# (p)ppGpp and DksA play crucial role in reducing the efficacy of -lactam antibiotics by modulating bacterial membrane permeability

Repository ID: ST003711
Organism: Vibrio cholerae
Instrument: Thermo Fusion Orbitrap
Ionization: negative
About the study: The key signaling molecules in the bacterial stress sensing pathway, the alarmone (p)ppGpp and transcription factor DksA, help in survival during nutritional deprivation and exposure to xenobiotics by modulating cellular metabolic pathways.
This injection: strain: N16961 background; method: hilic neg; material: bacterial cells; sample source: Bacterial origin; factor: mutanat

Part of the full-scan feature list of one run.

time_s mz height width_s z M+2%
448 937.5016 2.8e4 11 - -
448 534.4942 2.3e4 18 - -
448 222.1365 2.2e4 26 - -
448 913.5401 2.2e4 7 - -
448 363.9856 2.1e4 21 - -
448 918.0126 1.6e4 7 - -
448 512.9726 1.5e4 19 - -
450 375.0149 6.0e4 23 - -
450 705.9850 5.4e4 9 - -
450 895.0194 5.0e4 7 - -
450 787.9884 4.9e4 12 - -
450 790.0341 4.1e4 16 - -
450 144.0243 3.0e4 23 - -
450 222.9890 2.5e4 14 - -
450 628.9813 2.3e4 19 - -
450 577.5664 2.3e4 14 - -
450 954.5419 1.8e4 14 - -
450 617.2250 1.6e4 23 - -
450 992.9965 1.5e4 9 - -
451 582.9804 5.2e4 5 - -
451 799.9689 4.7e4 9 - -
451 688.9744 4.6e4 19 - -
451 606.9991 4.3e4 5 - -
451 840.9717 3.7e4 11 - -
451 966.9598 3.6e4 19 - -
451 587.9811 2.6e4 23 - -
451 414.0067 2.4e4 23 - -
451 770.9482 2.1e4 11 - -
451 412.9920 2.1e4 25 - -
453 142.9959 5.6e4 44 - -
453 688.9454 2.5e4 5 - -
453 314.9691 1.9e4 7 - -
455 368.9769 5.0e4 7 - -
455 204.9707 3.4e4 11 - -
455 286.9739 2.8e4 9 - -
455 466.9540 2.2e4 11 - -
457 344.9584 5.4e4 16 - -
457 125.0430 3.7e4 9 - -
457 238.9682 1.9e4 18 - -
457 384.9509 1.8e4 16 - -
